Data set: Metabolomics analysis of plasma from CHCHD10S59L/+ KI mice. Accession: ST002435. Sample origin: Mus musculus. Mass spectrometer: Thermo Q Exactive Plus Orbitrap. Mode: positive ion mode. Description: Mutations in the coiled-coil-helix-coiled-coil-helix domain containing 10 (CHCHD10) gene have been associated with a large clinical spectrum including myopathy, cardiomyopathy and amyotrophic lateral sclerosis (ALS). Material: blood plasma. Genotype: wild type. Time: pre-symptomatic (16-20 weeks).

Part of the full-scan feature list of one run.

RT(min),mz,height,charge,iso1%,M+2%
11.53,86.061,5.2e5,-,-,-
11.54,566.311,5.1e5,-,-,-
11.54,464.242,5.0e5,1,23,-
11.55,448.211,3.9e5,-,-,-
11.56,114.092,4.6e5,-,-,-
11.57,216.064,2.5e5,-,-,-
11.60,61.041,5.1e5,-,-,-
11.62,114.092,5.0e5,-,-,-
11.63,212.103,3.5e5,1,14,-
11.63,440.206,2.8e5,1,22,-
11.64,112.076,4.9e5,-,-,-
11.65,100.076,3.7e5,-,-,-
11.66,426.226,5.4e5,1,21,-
11.67,466.221,6.4e5,1,23,-
11.67,60.045,4.6e5,-,-,-
11.71,608.321,4.7e5,-,-,-
11.72,143.997,3.4e5,-,-,-
11.74,114.092,4.7e5,-,-,-
11.76,141.066,1.0e6,1,7,-
11.77,424.211,5.3e5,1,16,-
11.82,434.195,8.2e5,1,24,-
11.84,61.041,4.8e5,-,-,-
11.84,496.341,3.1e5,-,-,-
11.84,112.076,5.3e5,-,-,-
11.85,468.237,2.7e5,1,23,-
11.86,428.206,3.5e5,1,18,-
11.87,440.242,5.4e5,1,22,-
11.88,143.997,5.0e5,-,-,-
11.88,146.981,4.4e5,-,-,-
11.89,61.041,4.9e5,-,-,-
11.89,478.221,4.1e5,1,25,-
11.90,466.221,2.6e5,1,21,-
11.91,86.061,5.3e5,-,-,-
11.93,425.214,8.5e5,1,13,-
11.94,74.061,6.2e5,-,-,-
11.96,61.041,5.1e5,-,-,-
11.98,570.342,1.7e6,-,-,-
11.98,72.082,4.0e5,-,-,-
11.99,112.076,4.9e5,-,-,-
12.00,61.041,5.0e5,-,-,-
12.00,571.345,4.9e5,1,21,-
12.00,492.792,3.6e5,2,48,-
12.00,112.076,5.1e5,-,-,-
12.00,208.040,4.0e5,-,-,-
12.01,185.024,2.5e5,-,-,-
12.03,114.092,4.9e5,-,-,-
12.04,438.227,4.1e5,1,22,-
12.04,104.108,6.4e5,1,6,-
12.05,428.206,1.9e6,1,19,4
12.05,468.237,1.8e6,1,21,-
12.06,114.092,5.1e5,-,-,-
12.07,125.987,1.7e6,-,-,-
12.07,146.981,4.3e5,-,-,-
12.11,420.179,3.5e5,1,24,-
12.12,84.960,8.5e5,-,-,-
12.14,143.997,4.9e5,-,-,-
12.15,475.789,2.0e6,2,64,-
12.16,112.076,5.0e5,-,-,-
12.16,474.782,3.1e5,2,53,-
12.19,61.041,4.5e5,-,-,-
12.20,143.997,4.6e5,-,-,-
12.21,114.092,4.7e5,-,-,-
12.21,112.076,4.8e5,1,10,-
12.21,146.981,4.5e5,-,-,-
12.23,478.776,4.7e5,2,57,-
12.23,61.041,4.3e5,-,-,-
12.24,469.789,7.5e5,2,60,-
12.27,61.041,4.7e5,-,-,-
12.30,506.216,2.7e5,1,28,-
12.34,410.195,3.7e5,1,19,-
12.34,441.758,2.9e5,1,21,-
12.35,72.082,3.6e5,-,-,-
12.35,468.782,3.1e5,2,61,-
12.35,462.275,2.5e5,-,-,-
12.35,100.076,3.2e5,-,-,-
12.36,450.190,3.7e5,1,22,-
12.37,461.774,5.0e5,-,-,-
12.40,414.190,4.2e5,1,21,-
12.40,565.327,2.7e5,1,28,-
12.44,205.082,7.1e5,-,-,-
12.44,148.043,5.6e5,-,-,-
12.46,408.179,8.9e5,-,-,-
12.46,113.964,4.3e5,-,-,-
12.47,114.092,4.7e5,-,-,-
12.47,452.206,2.5e5,1,25,-
12.47,455.774,1.6e6,2,56,-
12.47,120.102,3.1e5,-,-,-
12.48,112.076,5.2e5,-,-,-
12.53,422.195,1.1e6,1,18,4
12.53,482.779,2.5e5,2,77,-
12.60,61.041,5.1e5,-,-,-
12.61,436.175,2.7e5,1,24,-
12.61,441.758,3.7e5,2,59,-
12.62,448.766,1.2e6,1,16,-
12.64,427.743,1.2e6,2,48,-
12.64,449.268,6.2e5,-,-,-
12.65,489.769,3.2e5,2,55,-
12.68,114.092,4.9e5,-,-,-
12.70,112.076,5.3e5,-,-,-
12.72,230.151,7.8e5,-,-,-
12.72,266.161,2.8e5,1,13,-
12.75,114.092,4.9e5,-,-,-
12.76,447.758,3.5e5,-,-,-
12.77,394.164,7.9e5,-,-,-
12.78,469.771,2.7e5,-,-,-
12.79,146.981,4.3e5,-,-,-
12.79,70.066,3.7e5,-,-,-
12.80,102.092,3.4e5,-,-,-
12.81,482.216,2.8e5,1,23,-
12.84,438.190,6.8e5,1,24,-
12.86,427.742,1.6e6,2,51,-
12.86,328.153,3.3e5,-,-,-
12.88,408.179,6.6e5,1,20,-
12.88,146.981,4.4e5,-,-,-
12.90,434.750,1.8e6,1,14,-
12.91,74.061,5.4e5,-,-,-
12.92,435.252,8.2e5,-,-,-
12.92,70.066,3.4e5,-,-,-
12.92,448.766,5.4e5,2,51,-
12.92,72.082,3.8e5,-,-,-
12.92,100.076,3.5e5,-,-,-
12.92,244.166,4.2e5,1,12,-
12.94,384.179,1.1e6,1,19,-
12.97,120.102,3.4e5,-,-,-
13.02,70.066,3.5e5,-,-,-
13.03,146.981,4.8e5,-,-,-
13.04,112.076,5.8e5,-,-,-
13.06,157.170,1.1e6,1,10,-
13.10,112.087,4.6e5,-,-,-
13.14,95.061,3.4e5,-,-,-
13.14,112.087,9.4e5,1,7,-
13.16,435.252,5.2e5,-,-,-
13.18,434.750,1.1e6,-,-,-
13.19,104.071,2.9e5,-,-,-
13.20,382.164,7.0e5,1,19,-
13.20,113.964,4.3e5,-,-,-
13.21,400.211,1.4e6,1,18,3
13.21,219.098,6.4e5,1,10,-
13.22,244.166,3.6e5,1,12,-
13.22,420.753,2.5e5,2,54,-
13.23,100.076,3.6e5,-,-,-
13.24,113.108,2.8e5,-,-,-
13.26,86.061,6.0e5,-,-,-
13.28,113.108,3.0e5,-,-,-
13.36,60.045,5.2e5,-,-,-
13.40,144.066,1.0e6,-,-,-
13.40,413.745,3.1e5,2,45,-
13.42,72.082,3.5e5,-,-,-
13.43,70.066,2.9e5,-,-,-
13.44,370.164,4.3e5,1,20,-
13.47,61.041,4.8e5,-,-,-
13.48,146.981,5.9e5,-,-,-
13.51,144.983,1.2e6,-,-,-
13.51,120.102,3.3e5,1,8,-
13.51,104.071,2.9e5,-,-,-
13.52,72.082,3.6e5,-,-,-
13.54,114.067,2.5e5,-,-,-
13.55,368.148,6.5e5,1,16,-
13.55,372.143,5.8e5,1,16,-
13.56,112.076,5.3e5,-,-,-
13.57,61.041,4.8e5,-,-,-
13.57,72.082,3.8e5,-,-,-
13.57,157.080,3.7e5,-,-,-
13.58,314.137,2.9e5,1,17,-
13.61,61.041,4.9e5,-,-,-
13.62,113.964,3.5e5,-,-,-
13.63,470.216,2.6e5,1,29,-
13.64,288.156,1.1e6,1,14,-
13.64,384.179,2.5e5,-,-,-
13.65,353.011,4.3e5,-,-,-
13.66,114.092,5.4e5,-,-,-
13.71,72.082,3.3e5,-,-,-
13.72,386.232,2.7e5,2,50,-
13.76,496.341,6.9e5,1,24,-
13.76,296.259,6.0e5,1,28,-
13.78,386.195,3.6e5,1,16,-
13.78,146.981,3.5e5,-,-,-
13.78,120.102,3.3e5,-,-,-
13.80,74.061,5.2e5,-,-,-
13.81,61.041,5.0e5,-,-,-
13.82,358.127,4.4e5,-,-,-
13.84,149.024,3.4e5,-,-,-
13.85,72.082,3.3e5,-,-,-
13.86,119.090,4.1e5,-,-,-
13.86,120.102,3.3e5,-,-,-
13.86,100.076,3.7e5,1,9,-
13.90,356.148,3.7e5,-,-,-
13.95,100.076,3.4e5,-,-,-
13.95,369.240,3.3e5,2,44,-
13.97,104.071,2.9e5,-,-,-
13.98,102.092,4.0e5,-,-,-
13.99,146.981,4.4e5,-,-,-
14.09,119.090,3.8e5,-,-,-
14.11,303.885,4.9e5,-,-,-
14.11,120.102,3.0e5,-,-,-
14.14,120.102,3.1e5,-,-,-
14.15,303.885,5.5e5,-,-,-
14.15,494.813,3.9e5,-,-,-
14.15,471.797,3.5e5,-,-,-
14.15,470.813,2.6e5,-,-,-
14.16,114.092,5.4e5,-,-,-
14.19,100.076,3.8e5,-,-,-
14.19,109.077,1.1e6,1,8,-
14.19,185.056,7.1e5,1,9,-
14.19,126.103,1.7e6,1,6,-
14.19,558.795,2.9e5,-,-,-
14.20,528.852,2.5e5,-,-,-
14.25,332.040,6.1e5,-,-,-
14.28,133.098,4.0e5,1,8,-
14.30,70.066,4.5e5,-,-,-
14.30,369.240,2.4e5,2,45,-
14.32,288.156,1.1e6,1,13,-
14.34,61.041,5.3e5,-,-,-
14.34,146.981,3.7e5,-,-,-
14.39,102.092,3.5e5,-,-,-
14.41,146.981,4.2e5,-,-,-
14.45,572.811,6.6e5,2,59,-
14.45,72.082,3.8e5,-,-,-
14.45,120.102,3.4e5,-,-,-
14.45,139.988,3.4e5,-,-,-
14.47,125.987,3.1e5,-,-,-
14.48,100.076,3.6e5,-,-,-
14.50,120.102,3.3e5,-,-,-
14.51,146.981,4.3e5,-,-,-
14.53,240.100,7.3e5,1,9,-
14.54,60.045,5.1e5,-,-,-
14.55,113.964,4.2e5,-,-,-
14.57,120.102,3.1e5,-,-,-
14.60,61.041,4.8e5,-,-,-
14.62,571.803,2.9e5,-,-,-
14.63,84.082,6.1e5,1,5,-
14.67,256.095,2.9e5,-,-,-
14.73,203.151,3.7e5,1,9,-
14.75,558.795,1.2e6,2,70,-
14.77,559.798,3.6e5,-,-,-
14.77,72.082,3.3e5,-,-,-
14.80,100.076,3.6e5,-,-,-
14.81,70.066,3.5e5,-,-,-
14.84,139.988,3.4e5,-,-,-
14.88,112.076,5.7e5,-,-,-
14.88,120.102,3.4e5,-,-,-
14.89,369.240,2.7e5,2,36,-
14.92,61.041,5.0e5,-,-,-
14.92,120.102,3.3e5,-,-,-
14.95,146.981,4.0e5,-,-,-
14.98,74.061,4.6e5,-,-,-
15.01,70.066,3.3e5,-,-,-
15.02,120.102,3.2e5,-,-,-
15.03,203.151,1.0e6,-,-,-
15.05,362.232,3.4e5,2,42,-
15.05,61.041,5.1e5,-,-,-
15.05,120.102,3.4e5,-,-,-
15.10,124.087,4.0e5,-,-,-
15.10,120.102,3.3e5,-,-,-
15.11,83.061,1.3e6,-,-,-
15.11,72.082,4.9e5,-,-,-
15.14,74.061,5.3e5,-,-,-
15.16,146.981,4.3e5,-,-,-
15.16,184.170,2.6e5,-,-,-
15.19,104.071,2.7e5,-,-,-
15.20,124.087,4.5e5,-,-,-
15.26,170.093,8.9e5,-,-,-
15.32,120.102,3.4e5,-,-,-
15.38,187.072,9.7e5,-,-,-
15.41,161.129,6.4e5,1,8,-
15.46,114.092,5.3e5,-,-,-
15.47,102.092,3.7e5,-,-,-
15.48,112.076,5.4e5,-,-,-
15.56,139.988,3.5e5,-,-,-
15.61,120.102,3.4e5,-,-,-
15.65,530.764,2.5e5,-,-,-
15.67,120.102,3.3e5,-,-,-
15.72,149.024,3.2e5,-,-,-
15.74,146.981,4.1e5,-,-,-
15.76,100.076,3.8e5,-,-,-
15.83,170.093,8.7e5,-,-,-
15.93,61.041,4.8e5,-,-,-
15.95,70.066,3.4e5,-,-,-
15.95,102.092,3.4e5,-,-,-
15.98,102.092,3.5e5,-,-,-
15.99,147.113,1.2e6,-,-,-
15.99,113.964,4.1e5,-,-,-
16.05,146.981,3.8e5,-,-,-
16.05,120.102,3.4e5,-,-,-
16.16,146.981,4.1e5,-,-,-
16.21,120.102,3.4e5,-,-,-
16.24,114.092,5.2e5,-,-,-
16.25,146.981,4.0e5,-,-,-
16.29,100.076,3.7e5,-,-,-
16.29,112.076,5.7e5,-,-,-
16.32,383.735,3.2e5,1,14,-
16.33,376.728,5.6e5,2,40,-
16.39,112.076,5.5e5,-,-,-
16.40,61.041,4.7e5,-,-,-
16.41,358.036,2.4e5,-,-,-
16.41,120.102,3.6e5,-,-,-
16.42,280.093,6.7e5,1,9,-
16.42,61.041,4.3e5,-,-,-
16.42,357.028,2.8e5,-,-,-
16.42,296.067,2.7e5,-,-,-
16.42,125.000,2.6e5,-,-,-
16.43,336.088,4.3e5,-,-,-
16.43,184.074,3.8e5,-,-,-
16.43,139.988,3.8e5,-,-,-
16.43,527.851,7.7e5,-,-,-
16.45,102.092,3.7e5,-,-,-
16.46,494.813,4.3e5,-,-,-
16.46,303.885,4.2e5,-,-,-
16.46,471.797,4.0e5,-,-,-
16.46,470.813,2.9e5,-,-,-
16.46,72.082,3.4e5,-,-,-
16.47,154.134,4.3e5,-,-,-
16.48,198.124,1.1e6,1,10,-
16.59,120.102,3.7e5,-,-,-
16.63,61.041,4.9e5,-,-,-
16.63,149.024,3.4e5,-,-,-
16.65,113.964,3.4e5,-,-,-
16.66,102.092,3.3e5,-,-,-
16.70,343.666,2.0e6,2,38,-
16.72,146.981,4.6e5,-,-,-
16.74,60.045,4.9e5,-,-,-
16.75,70.066,3.2e5,-,-,-
16.76,100.076,3.4e5,1,7,-
16.77,102.092,3.5e5,-,-,-
16.86,100.076,3.5e5,-,-,-
16.88,70.066,2.9e5,-,-,-
16.90,146.981,4.7e5,-,-,-
16.99,102.092,3.6e5,-,-,-
17.01,114.092,5.3e5,-,-,-
17.02,113.964,4.0e5,-,-,-
17.02,72.082,3.2e5,-,-,-
17.05,100.076,3.7e5,-,-,-
17.05,102.092,3.3e5,-,-,-
17.07,113.964,3.7e5,-,-,-
17.07,146.981,4.7e5,-,-,-
17.07,70.066,3.1e5,-,-,-
17.11,104.071,2.7e5,-,-,-
17.14,70.066,3.1e5,-,-,-
17.15,61.041,5.0e5,-,-,-
17.15,112.076,5.7e5,-,-,-
17.15,72.082,2.7e5,-,-,-
17.21,184.074,8.4e5,-,-,-
17.24,139.988,3.6e5,-,-,-
17.24,72.082,3.1e5,-,-,-
17.35,368.232,2.8e5,1,16,-
17.36,186.957,1.3e6,-,-,-
17.36,128.951,1.2e6,-,-,-
17.36,141.984,1.1e6,-,-,-
17.36,158.962,1.1e6,-,-,-
17.36,299.890,1.0e6,-,-,-
17.36,116.972,1.0e6,-,-,-
17.36,143.959,9.9e5,-,-,-
17.36,169.978,8.5e5,-,-,-
17.36,306.893,8.4e5,-,-,-
17.36,301.889,8.2e5,-,-,-
17.36,113.964,7.3e5,-,-,-
17.36,72.045,6.7e5,-,-,-
17.36,200.973,6.6e5,-,-,-
17.36,161.970,5.2e5,-,-,-
17.36,81.046,4.5e5,-,-,-
17.36,118.968,4.5e5,-,-,-
17.36,484.829,4.2e5,1,18,-
17.36,449.791,4.1e5,1,24,102
17.36,114.067,4.0e5,-,-,-
17.36,466.819,4.0e5,-,-,-
17.36,291.013,3.9e5,-,-,-
17.36,145.955,3.8e5,-,-,-
17.36,98.962,3.8e5,-,-,-
17.36,182.962,3.6e5,-,-,-
17.36,201.009,3.6e5,-,-,-
17.36,97.040,3.6e5,-,-,-
17.36,129.066,3.5e5,-,-,-
17.36,140.962,3.3e5,-,-,-
17.36,144.102,3.1e5,-,-,-
17.36,276.874,3.0e5,-,-,-
17.36,140.952,2.9e5,-,-,-
17.36,165.983,2.7e5,-,-,-
17.36,170.118,2.5e5,-,-,-
17.37,488.824,1.5e6,1,13,-
17.37,223.989,1.4e6,-,-,-
17.37,140.996,7.5e5,-,-,-
17.37,467.803,6.9e5,1,18,-
17.37,507.846,5.7e5,1,16,-
17.37,258.111,5.1e5,-,-,-
17.37,162.113,4.1e5,-,-,-
17.37,181.989,3.6e5,-,-,-
17.37,142.991,2.9e5,-,-,-
17.37,317.901,2.4e5,-,-,-
17.37,512.823,1.1e6,-,-,-
17.37,508.829,7.6e5,1,22,33
17.37,504.835,6.8e5,-,-,-
17.37,486.824,5.1e5,-,-,-
17.37,226.013,4.2e5,-,-,-
17.37,227.983,3.8e5,-,-,-
17.38,199.988,4.4e5,-,-,-
17.45,470.813,5.5e5,-,-,-
17.48,61.041,4.4e5,-,-,-
17.50,494.813,9.8e5,-,-,-
17.50,471.797,8.7e5,-,-,-
17.50,470.813,8.0e5,-,-,-
